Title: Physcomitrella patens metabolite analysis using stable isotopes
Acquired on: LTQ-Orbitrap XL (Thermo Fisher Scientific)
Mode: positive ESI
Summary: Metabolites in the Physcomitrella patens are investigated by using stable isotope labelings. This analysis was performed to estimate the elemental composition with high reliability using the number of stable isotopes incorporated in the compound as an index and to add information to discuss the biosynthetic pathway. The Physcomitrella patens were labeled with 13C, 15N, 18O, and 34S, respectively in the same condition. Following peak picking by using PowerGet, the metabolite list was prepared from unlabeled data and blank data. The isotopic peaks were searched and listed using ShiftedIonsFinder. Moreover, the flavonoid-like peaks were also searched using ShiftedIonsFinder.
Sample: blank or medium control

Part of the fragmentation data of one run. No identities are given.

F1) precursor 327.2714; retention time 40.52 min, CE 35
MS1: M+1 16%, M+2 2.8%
- Strong (above 20% of base peak): 309.130
- Medium (5-20%): 213.161 249.240
- Weak (below 5%): 111.147 143.094 199.006 227.163 281.136 291.333

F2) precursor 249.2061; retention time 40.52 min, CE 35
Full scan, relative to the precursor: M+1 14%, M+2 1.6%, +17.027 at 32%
- Strong (above 20% of base peak): 115.033 172.983
- Medium (5-20%): 117.003 137.178 174.952 231.271
- Weak (below 5%): 97.070 101.045 165.076 208.112

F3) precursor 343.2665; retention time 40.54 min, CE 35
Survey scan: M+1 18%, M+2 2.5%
- Strong (above 20% of base peak): 324.239 325.274
- Medium (5-20%): 326.297
- Weak (below 5%): 307.205

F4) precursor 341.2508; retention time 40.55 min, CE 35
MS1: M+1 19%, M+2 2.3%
- Strong (above 20% of base peak): 323.202
- Weak (below 5%): 135.135 217.113 231.112 305.239

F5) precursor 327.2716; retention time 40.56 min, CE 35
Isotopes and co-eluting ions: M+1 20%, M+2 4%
- Strong (above 20% of base peak): 309.174
- Medium (5-20%): 213.139 249.300
- Weak (below 5%): 143.144 155.195 227.285 250.968 281.197 291.297

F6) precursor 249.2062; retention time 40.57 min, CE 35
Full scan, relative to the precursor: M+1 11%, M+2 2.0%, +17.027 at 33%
- Strong (above 20% of base peak): 115.095 173.138
- Medium (5-20%): 116.995 175.105 191.007 228.147 231.066
- Weak (below 5%): 100.899 135.076 187.105 203.176 208.139 225.914

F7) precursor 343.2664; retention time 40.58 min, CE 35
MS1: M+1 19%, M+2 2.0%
- Strong (above 20% of base peak): 325.282
- Medium (5-20%): 326.262
- Weak (below 5%): 307.303

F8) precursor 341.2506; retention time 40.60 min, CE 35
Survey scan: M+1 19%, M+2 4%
- Strong (above 20% of base peak): 323.219
- Weak (below 5%): 135.100 247.295 305.275

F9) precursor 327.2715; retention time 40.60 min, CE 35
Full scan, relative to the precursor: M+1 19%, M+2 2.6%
- Strong (above 20% of base peak): 309.215
- Medium (5-20%): 213.266 227.220 249.216
- Weak (below 5%): 129.093 143.062 281.222 291.265

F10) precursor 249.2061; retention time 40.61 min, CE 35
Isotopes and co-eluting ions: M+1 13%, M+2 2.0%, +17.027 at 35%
- Strong (above 20% of base peak): 114.969 174.971 231.072
- Medium (5-20%): 101.045 176.220 177.190 189.188 191.140 203.239 207.219 208.259 221.248 236.957
- Weak (below 5%): 137.101

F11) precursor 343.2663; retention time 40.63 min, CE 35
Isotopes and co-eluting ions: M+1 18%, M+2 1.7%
- Strong (above 20% of base peak): 324.232 325.274
- Medium (5-20%): 326.257
- Weak (below 5%): 307.249

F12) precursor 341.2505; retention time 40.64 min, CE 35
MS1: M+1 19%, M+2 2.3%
- Strong (above 20% of base peak): 323.259
- Weak (below 5%): 247.303 299.223 305.185

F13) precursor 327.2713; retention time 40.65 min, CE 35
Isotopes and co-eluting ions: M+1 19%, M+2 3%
- Strong (above 20% of base peak): 309.184
- Medium (5-20%): 213.112 227.063 249.191
- Weak (below 5%): 129.172 143.132 155.175 211.234 281.125 291.279

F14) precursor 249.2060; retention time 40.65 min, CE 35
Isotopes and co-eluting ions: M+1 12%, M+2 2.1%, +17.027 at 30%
- Strong (above 20% of base peak): 115.035 173.011
- Medium (5-20%): 117.041 208.010 231.167
- Weak (below 5%): 101.032 137.155 179.203 189.118 191.091 221.169

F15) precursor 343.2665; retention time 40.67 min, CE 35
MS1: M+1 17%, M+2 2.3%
- Strong (above 20% of base peak): 324.252 325.262
- Medium (5-20%): 326.272
- Weak (below 5%): 307.252

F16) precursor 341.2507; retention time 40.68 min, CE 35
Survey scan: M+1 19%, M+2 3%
- Strong (above 20% of base peak): 323.270
- Medium (5-20%): 247.291
- Weak (below 5%): 135.138 161.134 217.126 305.253

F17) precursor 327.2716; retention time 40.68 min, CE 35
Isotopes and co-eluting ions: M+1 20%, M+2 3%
- Strong (above 20% of base peak): 309.207
- Medium (5-20%): 249.237
- Weak (below 5%): 129.112 143.117 213.119 227.276 250.918 281.158 291.233

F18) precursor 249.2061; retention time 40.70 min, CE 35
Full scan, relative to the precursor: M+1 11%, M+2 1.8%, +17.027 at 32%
- Strong (above 20% of base peak): 117.073 173.204 175.108 231.110
- Medium (5-20%): 108.996 191.105 221.277
- Weak (below 5%): 97.103 137.055 208.095 213.247

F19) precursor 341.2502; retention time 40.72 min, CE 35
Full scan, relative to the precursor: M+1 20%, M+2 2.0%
- Strong (above 20% of base peak): 323.244
- Weak (below 5%): 135.134 247.265 305.233

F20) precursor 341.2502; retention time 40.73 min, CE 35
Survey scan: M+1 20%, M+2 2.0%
- Strong (above 20% of base peak): 325.200
- Weak (below 5%): 307.217

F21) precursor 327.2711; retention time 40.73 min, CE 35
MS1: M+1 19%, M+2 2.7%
- Strong (above 20% of base peak): 309.134
- Medium (5-20%): 213.163 249.311
- Weak (below 5%): 128.986 169.188 227.173 250.855 281.175 291.236

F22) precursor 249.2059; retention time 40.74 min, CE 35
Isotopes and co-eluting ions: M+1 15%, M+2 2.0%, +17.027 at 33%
- Strong (above 20% of base peak): 115.138 172.967
- Medium (5-20%): 101.000 117.133 175.104 208.059 228.796 231.055
- Weak (below 5%): 163.128 221.204

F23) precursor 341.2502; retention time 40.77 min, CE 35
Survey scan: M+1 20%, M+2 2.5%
- Strong (above 20% of base peak): 323.200
- Weak (below 5%): 135.164 147.043 247.255 305.321

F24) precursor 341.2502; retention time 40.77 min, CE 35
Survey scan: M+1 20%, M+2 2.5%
- Strong (above 20% of base peak): 325.273
- Medium (5-20%): 307.202 324.394

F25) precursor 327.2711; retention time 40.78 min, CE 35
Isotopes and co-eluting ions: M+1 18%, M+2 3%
- Strong (above 20% of base peak): 309.192
- Medium (5-20%): 213.189
- Weak (below 5%): 129.081 143.132 199.205 227.200 281.134 291.168

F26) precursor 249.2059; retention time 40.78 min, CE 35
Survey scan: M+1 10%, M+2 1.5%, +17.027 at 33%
- Strong (above 20% of base peak): 115.005 117.047 231.021
- Medium (5-20%): 81.070 147.162 151.171 165.115 171.018 174.969 185.096 187.224 188.993 203.125 208.149

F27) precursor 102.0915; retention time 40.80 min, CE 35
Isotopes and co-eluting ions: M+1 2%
- Strong (above 20% of base peak): 83.009 97.027
- Medium (5-20%): 71.974 94.916

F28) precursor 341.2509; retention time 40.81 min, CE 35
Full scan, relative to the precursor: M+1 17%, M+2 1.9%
- Strong (above 20% of base peak): 323.259
- Weak (below 5%): 135.156 161.185 247.236 305.229

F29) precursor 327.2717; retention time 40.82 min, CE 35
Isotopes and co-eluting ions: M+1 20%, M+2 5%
- Strong (above 20% of base peak): 309.156
- Medium (5-20%): 213.160 249.205
- Weak (below 5%): 157.171 198.985 227.119 281.189 291.317

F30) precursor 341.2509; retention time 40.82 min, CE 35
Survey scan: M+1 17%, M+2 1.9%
- Strong (above 20% of base peak): 325.337
- Medium (5-20%): 307.288

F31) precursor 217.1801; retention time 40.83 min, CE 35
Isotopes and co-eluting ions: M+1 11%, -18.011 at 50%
- Strong (above 20% of base peak): 129.087 159.164 175.113 189.163 199.198
- Medium (5-20%): 84.879 119.134 123.157 144.959 164.093 173.215 186.141 195.986 200.242

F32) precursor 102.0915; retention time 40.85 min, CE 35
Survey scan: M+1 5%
- Strong (above 20% of base peak): 99.139
- Weak (below 5%): 71.068

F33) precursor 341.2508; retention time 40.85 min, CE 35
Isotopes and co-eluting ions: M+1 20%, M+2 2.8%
- Strong (above 20% of base peak): 323.219
- Weak (below 5%): 135.165

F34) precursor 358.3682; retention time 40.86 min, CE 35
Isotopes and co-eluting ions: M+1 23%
- Strong (above 20% of base peak): 340.416
- Weak (below 5%): 106.147 295.124

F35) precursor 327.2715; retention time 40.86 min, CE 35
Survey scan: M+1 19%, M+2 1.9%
- Strong (above 20% of base peak): 309.189
- Medium (5-20%): 213.127 249.277
- Weak (below 5%): 129.118 143.048 155.045 227.161 281.266 291.182

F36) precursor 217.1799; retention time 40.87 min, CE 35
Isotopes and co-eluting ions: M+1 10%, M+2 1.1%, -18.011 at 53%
- Strong (above 20% of base peak): 105.146 157.187 189.214 199.165
- Medium (5-20%): 129.110 133.029 135.067 149.130 159.107 174.153 176.041 195.900
- Weak (below 5%): 79.064 205.009

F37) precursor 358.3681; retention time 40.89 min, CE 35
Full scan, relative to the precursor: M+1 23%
- Strong (above 20% of base peak): 315.842 339.237
- Medium (5-20%): 245.132 269.075 295.060 313.110 321.307 322.262 323.157 327.008 349.067
- Weak (below 5%): 263.241 296.358 297.316

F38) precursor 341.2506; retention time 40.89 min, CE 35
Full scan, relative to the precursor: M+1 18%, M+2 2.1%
- Strong (above 20% of base peak): 323.230
- Weak (below 5%): 217.139 231.148 247.306 305.297

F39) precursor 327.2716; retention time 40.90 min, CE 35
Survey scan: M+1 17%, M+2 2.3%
- Strong (above 20% of base peak): 309.160
- Medium (5-20%): 213.160 249.290
- Weak (below 5%): 111.090 129.099 155.147 227.196 281.277 291.132

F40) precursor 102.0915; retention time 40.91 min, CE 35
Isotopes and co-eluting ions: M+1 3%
- Strong (above 20% of base peak): 60.167 81.661 90.436
- Medium (5-20%): 74.186

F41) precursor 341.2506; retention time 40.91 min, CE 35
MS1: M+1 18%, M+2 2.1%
- Strong (above 20% of base peak): 325.254
- Medium (5-20%): 307.320
- Weak (below 5%): 247.047

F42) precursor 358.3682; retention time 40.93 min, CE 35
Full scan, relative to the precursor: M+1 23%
- Strong (above 20% of base peak): 339.240 341.303
- Medium (5-20%): 251.295 269.145 295.214 313.005 314.375 316.189 349.179
- Weak (below 5%): 245.254 309.052 322.138 323.155 350.162

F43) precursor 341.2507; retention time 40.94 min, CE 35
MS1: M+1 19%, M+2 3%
- Strong (above 20% of base peak): 323.233
- Weak (below 5%): 247.289 305.358

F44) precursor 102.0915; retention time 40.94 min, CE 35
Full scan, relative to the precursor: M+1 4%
- Strong (above 20% of base peak): 60.149 81.687 90.374
- Medium (5-20%): 74.152

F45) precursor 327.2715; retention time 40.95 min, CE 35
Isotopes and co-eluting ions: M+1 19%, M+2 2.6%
- Strong (above 20% of base peak): 309.229
- Medium (5-20%): 213.166 227.195 249.303
- Weak (below 5%): 129.148 143.112 169.193 199.113 250.980 281.147 291.115

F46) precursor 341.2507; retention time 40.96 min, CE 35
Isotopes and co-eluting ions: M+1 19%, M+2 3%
- Strong (above 20% of base peak): 325.149
- Medium (5-20%): 307.190
- Weak (below 5%): 123.099 247.110

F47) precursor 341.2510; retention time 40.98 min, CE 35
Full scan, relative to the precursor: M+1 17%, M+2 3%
- Strong (above 20% of base peak): 323.224
- Medium (5-20%): 324.277
- Weak (below 5%): 135.170 147.102 231.147 247.204 299.207 305.361

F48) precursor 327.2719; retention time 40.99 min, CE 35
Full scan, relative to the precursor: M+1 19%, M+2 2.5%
- Strong (above 20% of base peak): 309.242
- Medium (5-20%): 227.092
- Weak (below 5%): 143.157 155.108 169.172 213.233 267.181 281.193 291.312

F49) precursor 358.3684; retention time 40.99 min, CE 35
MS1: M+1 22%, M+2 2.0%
- Strong (above 20% of base peak): 340.390
- Weak (below 5%): 295.162 313.011 348.883

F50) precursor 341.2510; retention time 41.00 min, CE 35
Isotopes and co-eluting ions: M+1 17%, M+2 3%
- Strong (above 20% of base peak): 324.736 325.349
- Medium (5-20%): 307.318
- Weak (below 5%): 247.229 301.341

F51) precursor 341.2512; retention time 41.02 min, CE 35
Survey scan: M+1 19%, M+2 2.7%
- Strong (above 20% of base peak): 323.258
- Medium (5-20%): 247.201 324.239
- Weak (below 5%): 231.167 305.215

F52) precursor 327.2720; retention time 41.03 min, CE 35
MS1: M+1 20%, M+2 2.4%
- Strong (above 20% of base peak): 309.198
- Medium (5-20%): 213.110 227.055 249.162
- Weak (below 5%): 111.092 129.163 142.995 155.183 157.158 199.103 281.190 291.211

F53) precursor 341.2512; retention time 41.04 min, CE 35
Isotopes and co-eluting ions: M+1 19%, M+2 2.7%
- Strong (above 20% of base peak): 325.107
- Weak (below 5%): 307.377

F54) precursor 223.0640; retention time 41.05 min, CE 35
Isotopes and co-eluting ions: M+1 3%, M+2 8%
- Strong (above 20% of base peak): 207.095
- Medium (5-20%): 209.063

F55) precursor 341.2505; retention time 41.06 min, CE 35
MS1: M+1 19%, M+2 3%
- Strong (above 20% of base peak): 323.232
- Medium (5-20%): 247.300 324.329
- Weak (below 5%): 121.133 147.183 149.093 305.201

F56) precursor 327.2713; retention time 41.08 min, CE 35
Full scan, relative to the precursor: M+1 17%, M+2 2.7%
- Strong (above 20% of base peak): 309.255
- Medium (5-20%): 213.190 249.212
- Weak (below 5%): 155.188 157.142 169.104

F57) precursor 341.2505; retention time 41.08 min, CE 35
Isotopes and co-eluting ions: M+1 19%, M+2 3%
- Strong (above 20% of base peak): 325.275
- Medium (5-20%): 307.312
- Weak (below 5%): 247.235

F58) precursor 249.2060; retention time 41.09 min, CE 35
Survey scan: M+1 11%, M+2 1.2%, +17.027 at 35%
- Strong (above 20% of base peak): 115.069 173.081
- Medium (5-20%): 100.940 117.045 174.916 231.079
- Weak (below 5%): 133.142 159.134 191.064 206.949 208.124 221.217

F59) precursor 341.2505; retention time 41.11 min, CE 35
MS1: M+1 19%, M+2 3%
- Strong (above 20% of base peak): 323.195
- Medium (5-20%): 247.282 324.265
- Weak (below 5%): 121.100 135.141

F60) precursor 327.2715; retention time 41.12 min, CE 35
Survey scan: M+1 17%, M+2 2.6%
- Strong (above 20% of base peak): 309.312
- Medium (5-20%): 213.105 227.208
- Weak (below 5%): 97.104 129.128 143.101 155.203 248.807 281.192 291.269
